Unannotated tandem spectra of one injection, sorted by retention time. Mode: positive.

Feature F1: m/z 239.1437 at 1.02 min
m/z|intensity
81.0712|5
85.0446|5
105.0354|11
116.9668|23
127.0511|12
128.0316|6
152.0799|30
154.0866|13
155.0494|27
163.0768|100
197.0946|30

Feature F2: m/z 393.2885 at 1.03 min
m/z|intensity
113.1330|2
149.0237|21
209.1292|5
219.1791|3
292.1997|10
293.1783|10
302.1827|7
311.1905|5
351.1804|3
375.2939|3
376.2608|100

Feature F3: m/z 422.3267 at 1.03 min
m/z|intensity
85.0300|3
175.0165|5
293.0355|21
349.0995|76
363.2494|5
364.1465|3
369.2776|2
377.2603|7
405.1610|63
422.3259|100

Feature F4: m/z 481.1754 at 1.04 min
m/z|intensity
83.0573|7
175.0202|4
181.0272|4
195.0443|15
313.1223|12
369.0504|3
425.1141|49
425.1430|5
481.1752|100

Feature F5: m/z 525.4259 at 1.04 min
m/z|intensity
388.1989|5
393.1689|19
395.0942|28
396.1084|23
452.1700|100
507.1874|5

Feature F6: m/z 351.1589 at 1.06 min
m/z|intensity
133.0270|7
165.0715|6
193.0647|71
195.0344|4
202.0855|2
203.0815|6
221.0939|19
231.0755|16
233.0590|17
259.0768|14
277.0852|100

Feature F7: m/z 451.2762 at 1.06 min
m/z|intensity
59.0727|2
83.0497|8
147.0241|3
165.0329|20
175.0146|24
181.0267|2
195.0423|6
214.9483|2
214.9814|2
231.0787|4
275.0698|15
304.8635|3
313.1079|3
313.1228|3
321.0316|11
331.1289|39
331.1526|3
347.0829|3
377.0940|41
387.1953|15
390.9716|41
391.0785|3
395.1032|100
433.1517|29
433.1725|8
451.2699|9

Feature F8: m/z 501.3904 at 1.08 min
m/z|intensity
145.1098|5
195.0333|18
199.1485|2
217.0162|7
220.1591|2
307.2307|11
321.0288|27
360.2651|34
377.0953|9
445.1568|38
483.2686|10
483.3811|10
501.3969|100

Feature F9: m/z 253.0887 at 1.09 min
m/z|intensity
59.0636|36
88.9378|2
114.9548|5
116.9691|80
134.9798|7
152.9894|4
195.0364|100
253.0882|3

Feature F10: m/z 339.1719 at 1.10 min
m/z|intensity
98.9771|15
116.9682|3
128.0561|4
128.0641|2
129.0721|10
159.0006|7
195.0411|3
214.9564|11
227.0419|34
227.0596|6
256.9451|6
256.9679|100
274.9703|16
283.1110|76
297.0340|10
339.1736|51

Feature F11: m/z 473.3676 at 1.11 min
m/z|intensity
116.9681|19
134.9793|4
152.9922|2
195.0361|100
279.0950|13
390.9656|3
473.3680|4

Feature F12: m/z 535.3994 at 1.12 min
m/z|intensity
195.0358|87
256.9639|100
413.0533|32
517.3799|71

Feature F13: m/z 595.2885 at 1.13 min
m/z|intensity
59.0643|7
116.9679|2
195.0313|27
223.0517|44
279.1105|38
335.1768|8
401.1953|100

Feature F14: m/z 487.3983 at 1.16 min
m/z|intensity
57.0711|15
232.9848|30
324.9050|12
427.0132|100
427.0372|13

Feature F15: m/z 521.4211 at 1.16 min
m/z|intensity
86.0991|4
125.0011|13
184.0735|100
185.0778|47
195.0377|13
447.1684|9
521.4186|13

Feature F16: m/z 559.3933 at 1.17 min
m/z|intensity
195.0394|4
503.1294|7
559.4017|100

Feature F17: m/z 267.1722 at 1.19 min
m/z|intensity
57.0786|8
80.9779|12
98.9856|100
105.0014|3
155.0475|17
211.1109|17
211.1281|6
249.1915|15
267.1722|22

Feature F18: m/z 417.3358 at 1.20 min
m/z|intensity
69.0719|3
149.0969|5
157.0980|7
159.1183|2
223.0928|3
223.1445|11
269.1908|6
381.3133|7
399.3293|8
417.3397|100

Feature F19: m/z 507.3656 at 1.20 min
m/z|intensity
116.9697|2
195.0356|15
195.0561|10
227.1288|8
391.3206|4
507.3655|100

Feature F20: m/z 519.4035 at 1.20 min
m/z|intensity
139.1127|36
184.0723|100
337.0338|56
393.0834|45
398.9658|31
449.1445|73
501.2908|86
501.3239|51
501.3713|51
501.4045|68
519.3991|44

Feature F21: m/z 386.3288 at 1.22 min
m/z|intensity
85.0330|16
85.0428|4
165.0882|8
268.1946|7
281.1754|27
351.2191|16
369.0665|12
386.3234|100

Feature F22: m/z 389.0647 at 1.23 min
m/z|intensity
116.9690|38
134.9789|5
152.9886|3
195.0358|100
329.0152|2
371.0557|18
389.0653|6

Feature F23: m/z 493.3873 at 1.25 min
m/z|intensity
55.0582|4
116.9706|25
184.0726|39
195.0395|83
209.1490|8
217.0290|25
429.3609|12
439.3505|36
475.3730|100
475.3925|25
493.3802|81

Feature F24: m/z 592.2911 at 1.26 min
m/z|intensity
104.1116|6
293.1779|5
368.0713|6
369.0719|1
398.2425|3
417.1709|6
429.1622|5
473.2052|3
532.2725|13
533.2400|5
533.2630|9
575.2300|13
575.2487|6
592.2938|100

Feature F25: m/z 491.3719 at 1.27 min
m/z|intensity
116.9660|13
173.1518|3
184.0752|48
195.0386|24
196.0397|3
377.3014|14
473.3604|32
491.3739|100

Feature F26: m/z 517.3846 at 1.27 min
m/z|intensity
104.1069|12
146.9827|5
209.1194|6
312.2593|8
312.2715|6
457.2307|47
458.2422|100
481.3673|7
499.3849|7
517.3866|46

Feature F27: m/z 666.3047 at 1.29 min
m/z|intensity
104.1067|5
367.1950|12
503.1914|3
530.2361|3
547.2068|1
550.2547|10
606.2823|14
666.3071|100

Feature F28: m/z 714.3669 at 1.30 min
m/z|intensity
184.0728|14
502.3289|4
520.3404|100
714.3704|15

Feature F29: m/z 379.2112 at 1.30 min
m/z|intensity
55.0575|6
71.0881|3
149.0226|100
195.0403|11
214.9524|11
224.1348|6
249.0757|24
252.2671|12
258.9618|19
261.1564|50

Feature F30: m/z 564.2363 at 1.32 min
m/z|intensity
104.1056|2
136.9351|6
367.2039|2
371.0510|4
503.1877|100
564.2343|22

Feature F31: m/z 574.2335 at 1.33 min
m/z|intensity
83.0524|3
104.1107|1
135.0204|2
150.0336|1
176.0104|18
200.0443|1
204.0405|11
222.0605|2
228.0535|1
274.0791|1
274.0908|3
290.0833|1
297.1228|1
304.1029|1
322.1094|2
323.1702|2
368.0661|23
528.1863|1
572.4570|2
574.2322|100

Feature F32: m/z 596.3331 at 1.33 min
m/z|intensity
125.0002|4
132.0462|2
184.0735|60
244.0367|7
259.0146|3
402.1871|2
455.1800|4
465.1779|5
550.1790|11
558.2878|2
579.1794|4
594.3264|4
594.3659|3
596.3324|100

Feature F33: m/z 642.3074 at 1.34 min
m/z|intensity
104.1075|7
196.0433|1
236.9818|2
296.0550|5
343.1950|17
361.2772|4
399.2180|1
479.1887|14
523.2134|5
526.2513|15
526.2834|11
582.2817|25
582.3028|4
582.3273|4
642.3114|100

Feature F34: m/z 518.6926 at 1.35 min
m/z|intensity
404.2820|30
459.2310|64
500.3896|100

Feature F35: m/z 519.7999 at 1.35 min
m/z|intensity
184.0729|100
258.1087|9
391.2896|12
465.3813|14
501.3767|11
501.3966|17
501.4164|13
502.3225|98

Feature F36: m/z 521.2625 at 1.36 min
m/z|intensity
86.0981|4
104.1079|17
105.1101|4
125.0016|10
126.0075|2
166.0654|4
184.0732|100
185.0770|21
444.2706|2
502.3331|8
503.3313|32
518.6888|4
519.6893|2
519.7142|6
521.2552|3

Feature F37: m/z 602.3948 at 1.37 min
m/z|intensity
104.1074|8
184.0741|16
195.0370|4
479.1796|3
486.2831|3
526.3386|13
542.3089|3
544.3385|100
550.7808|2

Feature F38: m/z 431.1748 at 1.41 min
m/z|intensity
57.0729|1
116.9686|8
121.1014|1
134.9785|2
134.9889|1
147.0188|2
147.1193|3
161.0367|1
195.0362|30
205.0443|3
215.1409|3
223.0522|8
237.0838|42
241.0583|1
243.0162|4
271.2064|3
279.1158|5
297.1204|1
319.0508|6
335.1804|6
375.1122|19
431.1750|100

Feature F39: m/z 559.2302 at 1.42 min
m/z|intensity
215.1440|2
223.0515|7
271.2064|3
279.1144|4
297.1252|5
335.1796|5
353.1856|3
430.0813|5
486.1450|18
542.2079|100
559.2321|13

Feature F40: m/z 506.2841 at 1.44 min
m/z|intensity
125.0002|2
184.0718|19
195.0378|2
196.0359|4
365.2699|100
455.1856|10
465.1763|3
473.2032|6
496.3479|3
506.2867|58

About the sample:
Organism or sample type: Homo sapiens
Material: plasma
Method: QTOF positive mode
Title: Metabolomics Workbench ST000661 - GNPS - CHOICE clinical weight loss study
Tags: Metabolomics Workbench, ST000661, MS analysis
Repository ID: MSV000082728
